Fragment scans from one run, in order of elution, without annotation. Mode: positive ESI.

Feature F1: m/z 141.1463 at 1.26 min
strong (>30%): 111.294 109.051

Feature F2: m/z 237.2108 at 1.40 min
strong (>30%): 118.042
medium (5-30%): 219.031 217.035 195.028 189.049 177.025 175.087 150.041 108.036
weak (<5%): 199.048

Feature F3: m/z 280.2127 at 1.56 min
strong (>30%): 180.076
medium (5-30%): 263.181 262.078 261.181 260.957 260.063 245.258 243.096 230.066 182.050 181.124 177.034 153.116 149.077
weak (<5%): 248.969 233.143 205.089 193.983

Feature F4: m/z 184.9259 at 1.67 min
strong (>30%): 141.949 141.068
medium (5-30%): 167.052 165.059 163.834 161.903 159.993 155.175 147.101 139.027 125.086 124.865 113.010 111.049
weak (<5%): 166.803 107.116

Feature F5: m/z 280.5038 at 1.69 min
strong (>30%): 180.054
medium (5-30%): 263.216 261.286 261.044 249.086 181.970 181.064 153.127 152.072 120.064
weak (<5%): 248.043 245.144 216.981

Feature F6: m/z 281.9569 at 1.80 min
strong (>30%): 180.041
medium (5-30%): 265.225 263.228 262.081 247.239 245.150 182.062 181.094 153.040 149.167
weak (<5%): 148.007 137.101 135.149

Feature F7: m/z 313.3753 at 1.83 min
strong (>30%): 297.143 296.248 295.099 294.150 270.015 258.148 257.258 109.114
medium (5-30%): 301.834 295.917 282.044 265.999 256.082 249.169 239.246 217.995 216.118 205.005

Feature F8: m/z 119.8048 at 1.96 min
strong (>30%): 102.923

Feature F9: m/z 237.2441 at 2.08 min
strong (>30%): 118.062
medium (5-30%): 216.995 195.011 191.039 189.056 177.940 177.055 175.094 149.952 107.060
weak (<5%): 108.024

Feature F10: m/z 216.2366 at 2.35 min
strong (>30%): 198.083 113.067 104.116
medium (5-30%): 200.956 187.048 183.055 171.072 142.180 124.115
weak (<5%): 154.960

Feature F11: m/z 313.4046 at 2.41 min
strong (>30%): 296.350 296.024 295.162 294.110 288.241 285.926 269.853 257.268 251.898 238.138 109.076
medium (5-30%): 297.200 280.995 265.964 233.100 218.992 186.993 181.959

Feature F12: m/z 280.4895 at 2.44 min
strong (>30%): 180.006
medium (5-30%): 263.121 262.069 261.076 252.193 245.259 208.911 205.087 182.049 181.038 153.053
weak (<5%): 230.177 109.147 104.991

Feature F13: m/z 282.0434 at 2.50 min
strong (>30%): 265.215 180.031
medium (5-30%): 263.171 252.179 247.262 245.142 182.136 181.107 168.150 154.075 153.055 149.142
weak (<5%): 248.240 191.181 151.168 123.100

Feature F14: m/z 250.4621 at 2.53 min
strong (>30%): 233.075 232.097 231.020 208.004 175.042
medium (5-30%): 231.242 220.984 218.102 214.982 204.990 204.092 203.096 190.992 176.062 163.011 150.013 125.077 107.116

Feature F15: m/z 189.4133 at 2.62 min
strong (>30%): 161.952 160.949 146.977 144.866 143.129 140.990
medium (5-30%): 170.930 170.084 169.084 165.991 161.158 145.126 144.022 133.147 127.116

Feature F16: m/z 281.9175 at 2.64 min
strong (>30%): 247.224 180.036
medium (5-30%): 265.195 264.175 263.137 248.105 245.112 229.986 219.043 204.977 182.043 181.085 179.073 152.993 149.070 125.015
weak (<5%): 217.113 137.164

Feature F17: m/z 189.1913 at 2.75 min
strong (>30%): 161.047 159.084 143.018 135.880 114.961
medium (5-30%): 170.996 169.142 163.959 156.932 151.084 147.959 147.022 145.988 141.053 133.022 129.053 124.896 114.024

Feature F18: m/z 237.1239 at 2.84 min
strong (>30%): 118.034
medium (5-30%): 219.005 217.068 195.036 189.102 177.070
weak (<5%): 150.000

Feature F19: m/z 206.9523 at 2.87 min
strong (>30%): 189.033 187.146 186.902 148.944 131.018
medium (5-30%): 190.917 189.182 188.041 177.089 165.155 164.978 162.959 161.032 159.058 155.959 137.022 133.147 132.022

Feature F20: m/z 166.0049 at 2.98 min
strong (>30%): 135.954 118.212
medium (5-30%): 118.376

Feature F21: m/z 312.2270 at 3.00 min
strong (>30%): 293.208 281.010 188.009 177.031 145.108
medium (5-30%): 294.041 288.236 282.957 278.991 252.863 249.962 237.277 233.141 221.108 188.105 178.018 176.016 146.076

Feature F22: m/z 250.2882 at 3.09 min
strong (>30%): 175.076
medium (5-30%): 232.089 193.033 133.071 126.071 107.077
weak (<5%): 176.063 144.064

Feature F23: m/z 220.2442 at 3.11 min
strong (>30%): 201.111 190.023 114.028 107.113
medium (5-30%): 203.011 192.047 191.079 189.005 183.044 179.052 177.062 173.968 163.109 161.061 159.111 147.030 144.115 121.131

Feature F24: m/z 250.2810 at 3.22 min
strong (>30%): 232.059 175.064
medium (5-30%): 222.062 204.074 188.044 176.083 162.088 133.051 126.071 107.076
weak (<5%): 230.020 189.074 180.107 144.066

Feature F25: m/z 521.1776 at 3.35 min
strong (>30%): 272.021
medium (5-30%): 504.041 503.086 502.086 400.134 273.038
weak (<5%): 505.137 487.008 485.069 471.020

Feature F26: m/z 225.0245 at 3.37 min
strong (>30%): 207.030 205.023 141.027
medium (5-30%): 208.107 207.848 205.984 195.011 193.070 189.105 187.064 182.993 178.962 177.074 173.037 167.023 165.040 135.026 113.084

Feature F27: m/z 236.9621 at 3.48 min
strong (>30%): 118.046
medium (5-30%): 219.069 217.076 199.059 195.039 189.051 177.027 175.136 173.049 171.054 145.098
weak (<5%): 207.031 191.122 150.040 143.038 121.104 108.019 107.043

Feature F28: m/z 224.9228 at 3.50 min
strong (>30%): 207.033 206.015 205.080 182.983 178.996 177.047
medium (5-30%): 208.049 195.055 193.116 187.086 181.004 167.112 165.025 163.011 141.113 118.084 113.115 109.137

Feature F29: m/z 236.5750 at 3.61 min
strong (>30%): 217.055 207.076 199.081 189.045
medium (5-30%): 218.086 200.035 190.052 175.077 171.070 157.087 153.017 147.126 145.049 135.084 131.119 118.020 107.038
weak (<5%): 161.079

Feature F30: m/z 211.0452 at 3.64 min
strong (>30%): 193.042 175.066
medium (5-30%): 194.026 191.103 165.098 163.083 151.107 148.993
weak (<5%): 191.810 183.042 175.836

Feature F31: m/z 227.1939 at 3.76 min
strong (>30%): 209.070 207.969 207.064 183.135 181.037
medium (5-30%): 208.222 196.889 191.114 189.115 179.145 168.178 165.991 148.047 147.080 135.144 122.928 119.021 101.113

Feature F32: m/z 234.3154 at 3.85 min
strong (>30%): 128.085
medium (5-30%): 215.083 107.106
weak (<5%): 216.014

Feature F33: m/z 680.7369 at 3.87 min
strong (>30%): 663.954 663.371 662.968 662.008 661.031 660.807 643.960 642.987 618.966 447.104 445.964 441.111 427.082 425.092 416.089 409.144 387.092 382.110

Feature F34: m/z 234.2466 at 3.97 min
strong (>30%): 128.080
medium (5-30%): 215.087 203.013 189.032 187.050 121.091
weak (<5%): 217.077 185.084

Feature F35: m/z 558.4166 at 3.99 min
strong (>30%): 541.062 539.931 523.027 495.978 306.930 243.990
medium (5-30%): 542.064 522.068 505.058 478.012 440.040 323.961 289.993 288.932 288.058 261.957 244.995 199.985

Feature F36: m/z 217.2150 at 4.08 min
strong (>30%): 199.068 189.094 171.057
medium (5-30%): 197.029 187.143 175.090 173.095 161.033 157.036 147.021 145.060 143.136 133.139 131.057 129.044 121.057
weak (<5%): 169.021 135.074

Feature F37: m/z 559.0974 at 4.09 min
strong (>30%): 541.040 523.044 514.005
medium (5-30%): 543.002 542.015 539.942 524.013 516.037 514.991 498.024 497.067 495.984 479.975 477.977 366.040 307.099 305.965 305.086

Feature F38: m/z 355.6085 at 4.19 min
strong (>30%): 267.004
medium (5-30%): 339.007 311.029 292.991 268.055 266.032
weak (<5%): 329.147 308.089 234.079

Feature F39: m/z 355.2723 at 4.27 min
strong (>30%): 267.016
medium (5-30%): 338.060 337.047 336.098 319.070 312.128 311.053 308.032 268.020 266.045 250.992 247.022 243.993 234.017
weak (<5%): 352.304 339.222 335.231 232.026

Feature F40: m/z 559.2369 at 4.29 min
strong (>30%): 541.045 523.009 479.083 459.030 458.077 441.023 409.051 407.984 406.962 308.995 307.972 306.994
medium (5-30%): 513.972 505.019 461.082 460.032 422.987 289.033

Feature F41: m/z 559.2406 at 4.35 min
strong (>30%): 540.973 459.042 441.031 407.005 306.966
medium (5-30%): 543.063 540.029 523.006 514.016 479.085 437.006 423.024 407.916 388.958 308.969 307.947 263.015 244.978

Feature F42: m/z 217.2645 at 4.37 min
strong (>30%): 199.008 189.096 173.080 171.061 143.105
medium (5-30%): 200.121 161.107 157.059 155.110 145.081 135.057 133.072 129.120 121.101
weak (<5%): 197.084 181.016 172.106 131.075

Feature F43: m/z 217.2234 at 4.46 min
strong (>30%): 199.068 189.089 171.083
medium (5-30%): 188.058 187.105 175.083 173.104 159.079 157.018 145.068 143.107 139.044 135.021 133.084 131.131 129.053 121.130 117.096

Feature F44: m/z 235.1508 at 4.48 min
strong (>30%): 217.050 215.056 199.041 189.057 171.063
medium (5-30%): 207.024 205.059 191.090 187.084 175.041 173.126 159.108 157.072 147.121 145.105 143.086 135.058 121.132

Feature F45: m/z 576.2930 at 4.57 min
strong (>30%): 559.081 557.954 556.999 461.261 326.180 251.210
medium (5-30%): 560.010 541.023 538.976 531.005 462.239 439.230 323.124 321.202 306.994 223.103 211.142 183.192

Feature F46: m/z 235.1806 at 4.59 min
strong (>30%): 207.039
medium (5-30%): 217.044 215.069 199.050 189.056 187.026 171.077 157.054 145.063 121.113
weak (<5%): 205.102 173.150 161.022 147.062

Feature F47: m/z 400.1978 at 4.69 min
strong (>30%): 382.070 325.100
medium (5-30%): 383.054 326.082
weak (<5%): 380.127

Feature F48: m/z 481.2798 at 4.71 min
strong (>30%): 465.075 464.127 463.105 309.013 252.990
medium (5-30%): 462.129 445.020 367.084 325.104 310.068 297.093 296.056 284.975 281.072 269.024 250.942 245.038 239.006

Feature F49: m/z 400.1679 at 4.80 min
strong (>30%): 383.089 382.096 354.086 341.057 325.113 234.074
medium (5-30%): 381.079 380.065 355.093 326.103 310.121 307.090 297.111 294.054 232.066 221.054 178.130 150.128

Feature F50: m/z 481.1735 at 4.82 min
strong (>30%): 479.041 465.079 464.129 463.100 462.101 379.083
medium (5-30%): 461.821 461.125 445.142 437.073 436.131 435.084 419.081 370.119 365.088 296.013 266.991 232.066

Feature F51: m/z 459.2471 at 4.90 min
strong (>30%): 441.112 423.130
medium (5-30%): 442.106 424.114 413.199 405.152 285.096 283.092
weak (<5%): 395.133 301.089

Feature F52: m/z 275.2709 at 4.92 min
strong (>30%): 257.040 256.073 254.977 239.118 233.076 204.194 174.065 161.066 159.127 150.959
medium (5-30%): 221.157 220.100 203.134 191.005 186.954 175.000 150.147 144.122

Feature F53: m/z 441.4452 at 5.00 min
strong (>30%): 423.146 405.186 359.193 341.155
medium (5-30%): 424.308 424.079 406.146 388.190 387.141 377.155 342.153 327.210 325.143 313.051 309.195 307.234 223.162 213.067

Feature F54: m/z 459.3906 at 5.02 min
strong (>30%): 442.124 441.131 423.116
medium (5-30%): 443.086 440.136 424.263 424.091 422.079 405.136 377.193 359.185 342.170 341.157 328.139 327.079 325.143 285.263 241.083

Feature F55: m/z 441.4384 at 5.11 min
strong (>30%): 424.120 423.110 422.154 408.055 405.142 341.196 216.032
medium (5-30%): 425.106 413.123 409.053 387.162 377.235 370.103 359.165 339.260 327.145 325.099 234.112

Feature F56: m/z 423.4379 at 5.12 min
strong (>30%): 406.081 405.105 404.101 377.198
medium (5-30%): 397.071 396.047 395.157 391.062 387.117 378.999 378.114 376.113 363.092 362.132 299.029 244.999 232.046 203.049

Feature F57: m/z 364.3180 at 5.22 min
strong (>30%): 321.085 203.047
medium (5-30%): 346.087 322.074 204.078 105.053
weak (<5%): 336.068 320.079 293.109 292.070 176.052 175.058

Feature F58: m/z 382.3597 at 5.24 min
strong (>30%): 364.075 221.085
medium (5-30%): 365.092 355.059 354.080 339.072 338.018 336.074 321.090 286.050 283.121 260.090 239.057 222.030 203.057 195.138 193.098 153.026

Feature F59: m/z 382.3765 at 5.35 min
strong (>30%): 364.071 221.092
medium (5-30%): 365.146 363.054 355.064 354.080 339.080 337.057 336.028 321.078 311.081 286.043 260.043 239.060 220.091 203.034 193.075 153.005

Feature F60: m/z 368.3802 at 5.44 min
strong (>30%): 350.119 300.086 298.070 284.106 282.091 212.088
medium (5-30%): 351.121 340.193 312.072 301.072 299.057 283.073 256.153 213.113 194.086 185.107 184.225
weak (<5%): 285.190

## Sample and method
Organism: Fungi
Acquired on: amaZon X
Preparation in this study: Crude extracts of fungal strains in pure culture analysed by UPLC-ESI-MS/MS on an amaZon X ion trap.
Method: UPLC-ESI-MS/MS, amaZon X
Material: crude extract of pure fungal culture
Setting: root endosphere isolate
Study: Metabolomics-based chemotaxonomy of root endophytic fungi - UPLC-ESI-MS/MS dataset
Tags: Endophytes, Fungi
Accession: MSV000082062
